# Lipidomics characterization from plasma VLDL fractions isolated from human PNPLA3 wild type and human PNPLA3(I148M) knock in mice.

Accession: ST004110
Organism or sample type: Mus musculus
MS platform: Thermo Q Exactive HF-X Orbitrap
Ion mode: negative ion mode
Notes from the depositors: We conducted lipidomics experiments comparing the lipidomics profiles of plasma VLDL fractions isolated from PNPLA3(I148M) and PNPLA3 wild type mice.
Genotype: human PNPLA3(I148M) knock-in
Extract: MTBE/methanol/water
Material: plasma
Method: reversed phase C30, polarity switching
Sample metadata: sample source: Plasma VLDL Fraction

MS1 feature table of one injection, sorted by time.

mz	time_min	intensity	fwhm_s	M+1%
450.994	12.33	6.0e4	4	-
436.952	12.33	5.6e4	9	-
470.914	12.35	1.5e5	13	-
540.834	12.35	1.5e5	12	-
538.838	12.35	1.0e5	13	-
346.997	12.35	8.8e4	31	-
488.862	12.35	8.2e4	6	-
592.830	12.35	7.6e4	11	-
496.974	12.35	7.1e4	9	-
237.076	12.35	6.7e4	33	-
428.102	12.35	5.8e4	4	-
494.853	12.36	2.3e5	12	-
566.893	12.36	1.6e5	12	-
454.901	12.36	1.3e5	11	-
267.068	12.36	1.3e5	20	-
474.933	12.36	1.1e5	11	-
209.154	12.36	8.7e4	16	-
582.844	12.36	8.4e4	9	-
467.448	12.36	8.0e4	13	-
507.876	12.36	7.5e4	9	-
572.822	12.38	2.1e5	12	-
722.618	12.38	1.3e5	10	-
455.412	12.38	9.4e4	13	-
462.889	12.38	9.2e4	11	-
280.090	12.38	7.8e4	27	-
386.130	12.38	7.5e4	13	-
236.106	12.38	7.3e4	8	-
735.583	12.38	7.2e4	5	-
300.081	12.38	6.0e4	13	-
534.930	12.39	1.3e5	17	-
434.981	12.39	1.2e5	4	-
496.850	12.39	1.1e5	12	-
770.962	12.39	1.1e5	13	-
772.958	12.39	1.1e5	10	-
558.868	12.39	1.1e5	12	-
507.901	12.39	1.0e5	11	-
317.097	12.39	1.0e5	27	-
453.432	12.39	1.0e5	16	-
918.614	12.39	8.7e4	12	60
701.585	12.39	8.5e4	30	-
544.852	12.39	8.3e4	12	-
344.091	12.39	7.2e4	7	-
219.098	12.39	6.9e4	7	-
248.949	12.40	2.3e5	13	-
568.891	12.40	1.7e5	13	-
413.091	12.40	1.2e5	13	-
517.922	12.40	1.1e5	12	-
355.087	12.40	1.0e5	20	-
425.400	12.40	9.9e4	32	-
290.119	12.40	7.2e4	8	-
372.114	12.42	2.2e5	14	-
536.929	12.42	1.6e5	14	-
248.729	12.42	1.6e5	7	-
876.523	12.42	1.3e5	6	-
443.151	12.42	1.2e5	12	-
793.631	12.42	1.2e5	9	-
250.159	12.42	1.2e5	64	-
248.827	12.42	1.2e5	12	-
249.214	12.42	1.1e5	10	-
262.990	12.42	1.1e5	104	-
552.943	12.42	1.0e5	10	-
582.909	12.42	9.4e4	22	-
838.949	12.42	8.4e4	9	-
372.127	12.42	7.6e4	16	-
383.119	12.42	6.6e4	5	-
571.894	12.42	5.8e4	5	-
343.124	12.44	1.6e5	18	-
785.649	12.44	1.1e5	9	-
778.639	12.44	1.1e5	10	-
414.125	12.44	1.1e5	10	-
411.385	12.44	9.8e4	15	-
362.876	12.44	7.6e4	17	-
554.939	12.44	5.2e4	5	-
369.103	12.45	1.1e5	30	-
814.603	12.45	9.6e4	14	-
640.810	12.45	9.2e4	16	-
610.843	12.45	9.1e4	9	-
507.208	12.45	8.8e4	21	-
342.053	12.45	8.6e4	4	-
362.942	12.45	8.4e4	6	-
642.807	12.45	7.3e4	13	-
455.152	12.47	9.7e4	35	-
400.109	12.47	7.1e4	8	-
658.820	12.48	7.2e4	20	-
287.070	12.49	8.0e4	13	-
540.924	12.49	7.4e4	9	-
278.111	12.49	7.2e4	5	-
638.813	12.49	6.8e4	15	-
218.078	12.51	5.7e4	6	-
350.868	12.51	5.2e4	7	-
762.510	12.53	1.4e5	7	-
228.905	12.53	1.0e5	18	-
403.093	12.53	9.8e4	26	-
590.898	12.54	6.9e4	11	-
616.871	12.54	6.4e4	20	-
227.028	12.54	6.0e4	11	-
249.117	12.56	1.1e5	84	-
758.943	12.56	6.2e4	9	-
384.948	12.57	8.7e4	38	-
299.919	12.58	1.1e5	29	-
467.448	12.58	6.7e4	25	-
500.907	12.60	7.4e4	10	-
372.127	12.60	6.8e4	6	-
224.853	12.61	1.3e5	24	-
610.843	12.61	6.9e4	4	-
458.895	12.64	7.1e4	6	-
210.884	12.67	1.1e5	7	-
250.980	12.67	1.1e5	125	-
337.906	12.67	1.1e5	21	-
317.097	12.67	6.9e4	24	-
358.899	12.69	2.1e5	4	-
312.911	12.69	2.0e5	4	-
350.868	12.69	1.7e5	6	-
852.576	12.69	1.3e5	10	-
756.945	12.69	7.2e4	15	-
414.125	12.69	5.4e4	6	-
248.829	12.70	1.1e5	32	-
294.954	12.70	8.3e4	15	-
325.184	12.70	7.8e4	24	-
735.581	12.72	5.9e4	16	-
814.602	12.73	7.2e4	19	-
257.939	12.75	1.5e5	44	-
304.914	12.75	8.2e4	56	-
610.843	12.75	7.1e4	13	-
249.115	12.76	6.5e4	5	-
249.014	12.78	9.4e4	12	-
415.925	12.78	7.8e4	23	-
301.524	12.78	5.9e4	11	-
248.730	12.79	8.6e4	8	-
344.091	12.79	7.0e4	7	-
334.027	12.79	6.3e4	18	-
386.130	12.79	5.7e4	7	-
649.553	12.81	1.2e5	20	-
231.048	12.81	6.4e4	14	-
300.081	12.81	6.0e4	8	-
362.876	12.82	7.8e4	23	-
253.145	12.82	7.1e4	7	-
303.914	12.82	6.0e4	11	-
209.154	12.82	5.5e4	11	-
573.891	12.82	5.3e4	6	-
247.796	12.84	1.1e5	151	-
562.874	12.84	9.9e4	8	-
372.127	12.84	7.1e4	9	-
325.184	12.85	7.1e4	15	-
455.152	12.85	5.6e4	10	-
602.854	12.87	6.9e4	10	-
735.583	12.87	5.4e4	7	-
397.369	12.88	7.4e4	11	-
200.919	12.90	7.4e4	65	-
249.964	12.91	1.2e5	4	-
870.550	12.91	1.1e5	8	-
582.882	12.91	9.5e4	20	-
285.909	12.91	6.8e4	14	-
399.960	12.92	7.1e4	9	-
362.942	12.92	6.8e4	18	-
828.577	12.95	1.6e5	10	60
396.892	12.95	7.2e4	8	-
638.812	12.98	6.6e4	8	-
249.964	13.00	1.1e5	7	-
369.103	13.00	9.1e4	11	-
212.910	13.01	2.0e5	5	-
403.093	13.01	1.1e5	17	-
414.985	13.01	5.7e4	5	-
421.942	13.03	5.7e4	8	-
249.120	13.04	8.0e4	10	-
453.431	13.06	9.8e4	12	-
294.954	13.07	8.9e4	18	-
719.588	13.07	8.3e4	11	-
668.842	13.07	4.6e4	7	-
353.955	13.09	9.3e4	42	-
218.078	13.09	6.2e4	7	-
303.914	13.12	5.7e4	6	-
248.933	13.14	1.0e5	8	-
735.582	13.14	8.7e4	13	-
710.651	13.14	5.9e4	10	-
317.097	13.16	1.4e5	21	-
507.208	13.16	9.8e4	35	-
472.936	13.17	1.1e5	10	-
219.098	13.17	7.9e4	40	-
606.849	13.19	2.2e5	61	-
604.852	13.19	2.0e5	31	-
372.114	13.19	1.9e5	28	-
813.599	13.19	1.8e5	17	79
640.810	13.19	1.2e5	17	-
560.876	13.19	1.1e5	19	-
248.831	13.19	1.0e5	26	-
466.945	13.19	1.0e5	14	-
616.871	13.19	9.7e4	29	-
372.127	13.19	8.3e4	36	-
556.872	13.19	7.2e4	14	-
536.864	13.20	1.7e5	11	-
253.145	13.20	1.0e5	15	-
414.125	13.20	1.0e5	16	-
411.385	13.20	8.7e4	16	-
881.621	13.20	7.0e4	10	-
777.635	13.20	6.5e4	14	-
236.106	13.20	5.5e4	11	-
244.114	13.22	2.0e5	17	-
536.929	13.22	1.9e5	19	-
538.861	13.22	1.8e5	14	-
